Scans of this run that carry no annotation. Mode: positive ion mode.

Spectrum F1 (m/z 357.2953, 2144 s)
{115.037, 30}
{267.964, 38}
{287.003, 10}
{298.843, 6}
{316.854, 100}
{317.855, 4}
{326.849, 24}

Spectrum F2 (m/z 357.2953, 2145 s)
{113.154, 12}
{114.987, 30}
{132.952, 21}
{227.136, 26}
{245.157, 100}
{297.368, 5}
{299.322, 5}
{339.211, 12}
{340.232, 10}
{348.731, 6}

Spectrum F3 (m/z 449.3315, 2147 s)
{141.093, 4}
{179.027, 5}
{243.089, 4}
{249.134, 5}
{273.177, 5}
{308.190, 5}
{314.777, 12}
{346.700, 7}
{371.039, 4}
{375.361, 5}
{389.166, 15}
{391.053, 20}
{393.092, 46}
{407.326, 7}
{408.020, 6}
{413.249, 22}
{417.274, 5}
{422.258, 5}
{423.036, 5}
{431.365, 100}
{432.178, 7}
{440.322, 13}

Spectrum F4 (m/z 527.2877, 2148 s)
{91.020, 7}
{105.035, 21}
{109.030, 11}
{123.046, 49}
{131.050, 7}
{133.030, 7}
{143.050, 28}
{145.066, 25}
{157.102, 8}
{159.019, 5}
{161.061, 87}
{175.076, 27}
{175.112, 39}
{177.010, 6}
{207.021, 7}
{215.080, 6}
{259.088, 39}
{289.098, 100}
{307.108, 6}
{321.124, 33}
{335.118, 8}
{339.149, 21}
{353.128, 9}
{357.160, 9}
{395.211, 78}
{465.252, 5}
{495.260, 6}
{527.286, 13}

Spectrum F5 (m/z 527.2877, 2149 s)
{259.106, 5}
{289.086, 100}
{321.098, 83}
{357.242, 10}
{395.212, 40}
{413.297, 11}
{439.215, 10}
{467.129, 5}
{471.244, 6}
{495.316, 32}
{509.356, 16}
{510.424, 7}
{518.521, 7}

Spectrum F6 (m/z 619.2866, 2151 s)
{117.069, 8}
{131.084, 17}
{145.099, 63}
{147.115, 42}
{159.078, 23}
{164.013, 8}
{193.038, 10}
{197.131, 10}
{213.124, 23}
{215.140, 38}
{223.048, 68}
{239.044, 11}
{243.171, 9}
{244.993, 52}
{269.186, 30}
{270.319, 8}
{271.202, 53}
{277.095, 47}
{279.110, 42}
{321.026, 22}
{335.174, 10}
{375.070, 22}
{377.085, 20}
{431.134, 50}
{433.147, 100}
{451.101, 42}
{507.159, 38}
{559.300, 8}

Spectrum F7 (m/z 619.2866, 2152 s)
{241.284, 5}
{269.316, 6}
{271.197, 16}
{279.183, 10}
{333.101, 10}
{335.214, 16}
{433.339, 6}
{451.182, 5}
{507.292, 34}
{534.654, 5}
{559.326, 6}
{563.250, 100}
{564.459, 4}
{575.259, 5}
{600.875, 4}
{601.568, 21}
{602.410, 5}

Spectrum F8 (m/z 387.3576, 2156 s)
{179.130, 5}
{189.161, 6}
{193.180, 5}
{207.239, 8}
{219.277, 13}
{221.191, 9}
{233.201, 23}
{243.262, 6}
{247.297, 8}
{257.264, 5}
{259.258, 12}
{261.294, 10}
{273.262, 9}
{275.286, 11}
{287.280, 34}
{301.297, 11}
{331.283, 7}
{369.338, 100}
{370.029, 5}

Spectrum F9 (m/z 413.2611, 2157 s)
{111.040, 14}
{123.104, 5}
{128.908, 6}
{185.034, 8}
{189.123, 8}
{255.176, 63}
{269.210, 46}
{273.195, 20}
{287.322, 7}
{301.166, 100}
{302.237, 10}
{311.289, 5}
{313.259, 19}
{321.883, 8}
{329.136, 6}
{339.349, 12}
{349.216, 7}
{350.674, 7}
{355.221, 20}
{357.187, 5}
{365.244, 5}
{369.105, 19}
{372.271, 6}
{377.313, 10}
{378.302, 8}
{381.381, 6}
{395.289, 57}
{396.300, 9}

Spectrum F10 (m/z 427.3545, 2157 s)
{101.058, 5}
{111.043, 11}
{129.053, 7}
{147.063, 1}
{269.207, 1}
{427.349, 100}

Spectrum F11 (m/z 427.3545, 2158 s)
{128.945, 12}
{269.137, 100}
{287.145, 24}
{409.334, 6}
{410.327, 5}

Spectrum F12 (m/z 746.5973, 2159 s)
{184.012, 100}
{547.350, 15}
{605.529, 13}
{686.718, 5}
{688.326, 5}
{728.364, 22}
{729.380, 21}

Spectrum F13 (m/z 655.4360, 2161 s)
{172.182, 4}
{278.938, 6}
{283.316, 6}
{284.250, 6}
{326.955, 5}
{481.435, 4}
{483.247, 8}
{521.356, 5}
{550.503, 5}
{560.316, 5}
{567.388, 5}
{570.011, 18}
{571.426, 7}
{577.314, 4}
{579.177, 9}
{592.643, 7}
{595.129, 26}
{597.484, 28}
{598.469, 8}
{599.393, 41}
{611.010, 5}
{612.108, 5}
{616.938, 8}
{619.214, 18}
{637.413, 50}
{638.394, 100}
{639.343, 24}
{641.982, 5}

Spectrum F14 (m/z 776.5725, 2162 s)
{184.052, 88}
{186.066, 8}
{362.141, 7}
{438.381, 11}
{453.432, 8}
{523.514, 9}
{554.223, 10}
{558.316, 10}
{573.489, 6}
{591.635, 76}
{617.633, 6}
{618.476, 6}
{620.578, 10}
{636.629, 7}
{652.727, 9}
{661.314, 7}
{674.224, 5}
{691.229, 10}
{692.328, 16}
{715.558, 7}
{716.892, 17}
{717.545, 29}
{718.468, 14}
{730.653, 6}
{733.857, 5}
{737.477, 8}
{758.636, 100}
{759.803, 19}

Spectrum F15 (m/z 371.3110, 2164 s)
{111.088, 4}
{128.998, 21}
{147.066, 24}
{195.106, 6}
{241.078, 34}
{259.124, 100}
{294.977, 4}
{328.940, 31}
{353.126, 16}
{354.223, 5}
{355.040, 47}

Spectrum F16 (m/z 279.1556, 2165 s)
{149.017, 26}
{167.125, 22}
{205.021, 100}
{219.037, 6}
{223.062, 10}
{233.078, 5}
{243.067, 5}
{251.159, 9}
{261.196, 41}

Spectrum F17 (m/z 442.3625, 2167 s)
{101.058, 52}
{101.953, 37}
{134.164, 33}
{143.115, 36}
{160.918, 53}
{162.050, 39}
{164.918, 42}
{188.028, 33}
{189.853, 41}
{193.119, 32}
{195.134, 36}
{330.032, 39}
{341.792, 38}
{357.141, 100}
{400.325, 36}

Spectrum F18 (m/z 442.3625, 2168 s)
{184.106, 10}
{211.110, 10}
{230.071, 7}
{270.266, 14}
{283.348, 16}
{288.200, 13}
{304.321, 8}
{309.123, 10}
{319.291, 7}
{326.366, 8}
{342.418, 7}
{343.322, 7}
{344.099, 14}
{356.935, 42}
{367.096, 9}
{374.185, 7}
{379.443, 9}
{381.894, 28}
{383.154, 11}
{385.329, 9}
{386.267, 11}
{396.379, 13}
{407.224, 25}
{412.192, 9}
{414.289, 7}
{424.399, 92}
{425.277, 100}
{433.275, 14}

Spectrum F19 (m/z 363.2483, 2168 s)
{95.084, 11}
{109.100, 14}
{121.023, 6}
{123.116, 9}
{133.085, 6}
{149.021, 100}
{221.988, 6}
{229.921, 6}
{231.918, 20}
{251.041, 12}
{271.963, 8}
{310.322, 6}
{322.848, 37}

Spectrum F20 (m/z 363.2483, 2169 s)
{99.046, 26}
{148.960, 16}
{246.240, 4}
{247.102, 100}
{265.141, 17}
{303.156, 4}
{305.111, 6}
{345.243, 24}
{346.257, 5}

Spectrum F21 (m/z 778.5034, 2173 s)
{184.140, 64}
{185.090, 17}
{323.674, 16}
{364.161, 11}
{455.214, 18}
{496.333, 15}
{516.540, 11}
{522.228, 18}
{588.653, 15}
{592.599, 34}
{593.783, 60}
{613.990, 15}
{629.529, 40}
{632.426, 15}
{637.595, 18}
{693.112, 13}
{704.467, 23}
{707.882, 10}
{715.263, 13}
{718.467, 100}
{719.636, 84}
{720.699, 32}
{747.595, 28}
{748.599, 16}
{749.730, 12}
{757.295, 14}
{760.556, 60}
{763.981, 27}

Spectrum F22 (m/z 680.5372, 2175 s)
{262.222, 69}
{482.379, 4}
{500.491, 100}
{502.670, 14}
{518.542, 34}

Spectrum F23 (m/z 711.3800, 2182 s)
{297.296, 4}
{469.193, 5}
{506.369, 5}
{539.400, 5}
{580.036, 5}
{591.578, 24}
{613.592, 11}
{626.268, 15}
{637.515, 5}
{650.823, 5}
{652.612, 7}
{653.489, 100}
{654.434, 6}
{667.300, 16}
{668.202, 6}
{693.298, 39}
{694.277, 22}
{695.594, 6}

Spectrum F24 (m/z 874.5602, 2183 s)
{590.392, 14}
{689.642, 100}
{691.856, 7}
{703.536, 5}
{716.482, 6}
{727.668, 5}
{787.557, 29}
{788.795, 11}
{789.509, 19}
{811.140, 5}
{814.636, 7}
{815.727, 9}
{816.683, 8}
{817.471, 7}
{832.525, 4}
{844.626, 15}
{855.792, 6}
{856.656, 32}
{857.729, 10}
{865.319, 25}

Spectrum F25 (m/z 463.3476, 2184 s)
{100.959, 21}
{109.100, 26}
{123.115, 30}
{124.998, 85}
{128.951, 33}
{147.057, 19}
{155.009, 22}
{184.070, 83}
{224.976, 100}
{277.294, 22}

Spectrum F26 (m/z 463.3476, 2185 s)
{197.154, 5}
{247.168, 4}
{291.285, 8}
{315.351, 6}
{321.380, 7}
{359.160, 4}
{377.856, 12}
{379.077, 4}
{399.968, 5}
{403.264, 22}
{404.170, 7}
{405.432, 10}
{406.323, 13}
{407.143, 11}
{417.193, 4}
{419.077, 13}
{420.130, 6}
{427.466, 6}
{441.885, 9}
{445.440, 100}
{446.345, 64}
{449.868, 5}
{454.964, 5}
{455.775, 9}
{463.344, 48}

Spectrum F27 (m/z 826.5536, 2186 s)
{184.161, 19}
{207.962, 11}
{286.900, 17}
{544.608, 10}
{569.300, 8}
{588.556, 15}
{608.407, 6}
{619.698, 23}
{641.595, 100}
{666.494, 8}
{685.523, 38}
{686.380, 13}
{709.500, 13}
{724.342, 7}
{725.338, 9}
{739.622, 18}
{741.573, 24}
{765.001, 8}
{766.554, 8}
{767.521, 33}
{768.516, 33}
{770.313, 8}
{782.447, 8}
{783.274, 9}
{794.591, 9}
{808.440, 42}
{809.489, 15}
{819.667, 8}

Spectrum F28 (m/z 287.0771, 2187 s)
{176.994, 100}
{177.889, 7}
{226.994, 6}
{231.204, 5}
{245.215, 6}
{259.237, 7}
{269.169, 16}
{270.224, 7}

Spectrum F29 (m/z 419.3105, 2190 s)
{85.119, 7}
{117.066, 7}
{127.131, 44}
{148.965, 15}
{221.112, 8}
{275.047, 100}
{293.143, 48}
{297.197, 9}
{359.064, 8}
{361.183, 4}
{363.219, 5}
{375.293, 5}
{383.001, 5}
{384.178, 6}
{401.294, 33}
{402.289, 15}

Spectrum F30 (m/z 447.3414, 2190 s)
{98.057, 7}
{117.009, 31}
{117.089, 31}
{125.130, 9}
{149.021, 37}
{179.033, 15}
{189.029, 11}
{245.088, 17}
{259.012, 17}
{343.018, 10}
{349.818, 8}
{356.894, 14}
{358.894, 55}
{391.102, 39}
{407.783, 100}
{417.775, 13}
{436.455, 8}

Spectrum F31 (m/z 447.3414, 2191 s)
{111.149, 5}
{117.104, 7}
{127.129, 7}
{141.123, 32}
{149.043, 7}
{175.148, 20}
{233.187, 5}
{253.270, 4}
{255.308, 53}
{289.222, 32}
{307.168, 27}
{313.275, 100}
{362.388, 6}
{371.365, 9}
{387.240, 12}
{388.341, 4}
{389.152, 15}
{391.129, 23}
{403.095, 8}
{405.281, 5}
{406.405, 6}
{412.352, 5}
{415.319, 6}
{429.314, 52}
{430.419, 12}
{431.191, 34}

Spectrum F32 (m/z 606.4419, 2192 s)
{184.024, 100}
{366.272, 5}
{521.329, 4}
{588.507, 29}
{589.426, 5}

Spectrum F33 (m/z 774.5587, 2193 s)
{183.991, 100}
{715.385, 6}
{716.472, 8}
{756.553, 38}
{757.532, 12}

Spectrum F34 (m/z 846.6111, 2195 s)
{436.448, 5}
{492.550, 5}
{510.529, 5}
{564.327, 5}
{569.125, 4}
{621.410, 4}
{628.200, 9}
{661.659, 100}
{715.539, 4}
{749.128, 5}
{759.578, 10}
{761.154, 5}
{784.290, 7}
{786.315, 8}
{787.608, 27}
{789.019, 5}
{790.273, 4}
{803.970, 4}
{805.281, 5}
{808.161, 4}
{815.844, 6}
{816.678, 7}
{828.596, 63}
{829.625, 5}

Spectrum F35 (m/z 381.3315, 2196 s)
{108.993, 5}
{111.050, 20}
{129.051, 44}
{193.179, 5}
{209.089, 5}
{227.141, 8}
{241.195, 5}
{253.274, 6}
{255.198, 9}
{259.270, 6}
{265.143, 5}
{267.243, 10}
{277.027, 5}
{281.276, 5}
{305.254, 6}
{307.280, 7}
{317.705, 4}
{319.332, 5}
{321.209, 46}
{323.272, 9}
{325.400, 12}
{331.218, 5}
{337.135, 19}
{338.161, 6}
{345.400, 17}
{353.333, 9}
{363.256, 100}
{364.228, 14}

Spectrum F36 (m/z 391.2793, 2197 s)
{71.077, 6}
{113.080, 28}
{148.958, 76}
{166.945, 18}
{260.986, 23}
{279.072, 100}

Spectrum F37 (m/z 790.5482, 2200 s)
{184.119, 5}
{453.159, 5}
{462.315, 7}
{482.525, 6}
{532.368, 4}
{570.414, 4}
{591.378, 10}
{605.624, 100}
{613.419, 4}
{628.584, 5}
{666.307, 7}
{667.642, 5}
{676.798, 5}
{685.556, 6}
{703.563, 5}
{731.484, 6}
{746.360, 8}
{754.601, 7}
{772.592, 18}
{773.511, 6}

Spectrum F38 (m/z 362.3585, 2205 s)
{303.078, 5}
{344.259, 14}
{345.328, 100}

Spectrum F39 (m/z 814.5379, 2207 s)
{184.091, 79}
{208.047, 36}
{421.339, 16}
{436.031, 23}
{462.191, 35}
{504.511, 16}
{534.462, 22}
{596.061, 20}
{607.586, 51}
{629.626, 31}
{631.833, 16}
{673.667, 24}
{716.575, 21}
{718.300, 18}
{726.583, 15}
{727.464, 47}
{729.392, 34}
{754.869, 100}
{755.553, 53}
{758.439, 16}
{768.565, 34}
{769.509, 31}
{770.434, 22}
{771.700, 29}
{782.674, 18}
{787.349, 19}
{796.800, 83}
{797.575, 32}

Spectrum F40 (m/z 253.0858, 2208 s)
{95.084, 15}
{108.925, 100}
{109.100, 13}
{113.058, 5}
{116.967, 76}
{123.080, 7}
{123.115, 4}
{125.094, 5}
{126.935, 14}
{132.961, 28}
{133.099, 6}
{138.990, 9}
{139.109, 5}
{140.989, 5}
{150.953, 10}
{150.971, 4}
{168.982, 66}
{193.000, 9}
{195.033, 27}
{195.097, 6}
{196.166, 6}
{207.134, 4}
{225.144, 4}
{229.920, 57}
{235.145, 6}
{239.915, 12}

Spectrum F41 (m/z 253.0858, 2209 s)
{169.078, 8}
{177.145, 7}
{192.969, 32}
{194.988, 100}
{197.133, 4}
{207.217, 11}
{210.991, 73}
{217.241, 15}
{235.163, 91}

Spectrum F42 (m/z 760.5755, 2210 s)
{184.043, 100}
{282.078, 4}
{283.111, 4}
{429.132, 4}
{431.239, 6}
{505.198, 5}
{575.621, 4}
{606.490, 5}
{701.643, 5}
{725.319, 19}
{742.636, 31}
{743.585, 7}

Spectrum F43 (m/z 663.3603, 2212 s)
{184.071, 100}
{185.074, 14}
{399.141, 4}
{495.260, 17}
{527.295, 8}
{551.320, 12}
{605.306, 85}

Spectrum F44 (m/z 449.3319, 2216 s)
{201.087, 10}
{254.980, 7}
{275.169, 9}
{281.217, 6}
{315.324, 11}
{319.253, 7}
{336.263, 6}
{361.399, 10}
{364.164, 11}
{365.067, 6}
{367.436, 6}
{369.426, 7}
{370.441, 9}
{371.298, 30}
{372.711, 8}
{374.967, 15}
{388.120, 5}
{389.222, 41}
{391.202, 15}
{393.280, 10}
{405.244, 26}
{413.351, 15}
{417.263, 9}
{425.392, 6}
{431.354, 100}
{432.499, 13}
{440.514, 14}
{443.757, 9}

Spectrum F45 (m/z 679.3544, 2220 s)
{133.138, 6}
{184.100, 24}
{294.039, 6}
{309.222, 6}
{334.992, 7}
{377.224, 7}
{423.331, 7}
{462.722, 6}
{491.339, 6}
{502.955, 9}
{535.264, 9}
{537.419, 8}
{538.485, 6}
{559.315, 15}
{581.360, 9}
{591.476, 6}
{594.062, 13}
{595.188, 11}
{606.211, 10}
{616.330, 7}
{618.956, 11}
{621.437, 55}
{623.355, 9}
{626.954, 8}
{635.148, 7}
{643.231, 7}
{661.430, 68}
{662.475, 100}

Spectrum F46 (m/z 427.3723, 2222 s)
{101.058, 47}
{111.043, 100}
{129.053, 63}
{147.063, 5}
{269.206, 6}
{385.310, 5}

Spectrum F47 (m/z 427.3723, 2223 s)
{129.036, 14}
{269.175, 100}
{287.197, 28}
{409.339, 9}
{410.362, 6}

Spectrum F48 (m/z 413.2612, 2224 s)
{111.059, 2}
{129.059, 6}
{147.064, 1}
{185.161, 1}
{195.062, 1}
{219.096, 1}
{255.150, 17}
{269.170, 23}
{273.233, 7}
{281.234, 1}
{283.033, 2}
{287.288, 3}
{299.283, 1}
{301.199, 19}
{302.159, 1}
{313.209, 7}
{327.972, 1}
{328.870, 1}
{352.424, 4}
{353.335, 2}
{355.188, 6}
{356.217, 2}
{368.828, 3}
{371.045, 2}
{395.229, 26}
{396.365, 16}
{397.222, 2}
{413.264, 100}

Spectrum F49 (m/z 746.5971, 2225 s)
{184.010, 100}
{547.244, 10}
{605.532, 30}
{687.450, 5}
{728.420, 13}
{729.502, 18}
{737.493, 4}

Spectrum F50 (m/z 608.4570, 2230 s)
{184.019, 100}
{590.472, 8}
{591.467, 15}

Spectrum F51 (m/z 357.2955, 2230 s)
{115.037, 38}
{227.922, 13}
{267.964, 30}
{279.953, 5}
{287.001, 5}
{298.842, 5}
{316.853, 100}
{317.857, 7}
{326.848, 22}

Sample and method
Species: Homo sapiens
Instrument: LTQ Orbitrap Velos
Strain: Calu-3
Extract: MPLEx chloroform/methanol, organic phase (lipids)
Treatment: pandemic H1N1 influenza virus (Cal04)
Time: 24 h
Method: lipidomics LC-MS/MS, positive mode, C18 column, LTQ Orbitrap Velos
Material: cultured lung cells, lipid extract
Study: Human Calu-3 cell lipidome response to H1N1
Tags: omics, lipidomics, H7N9
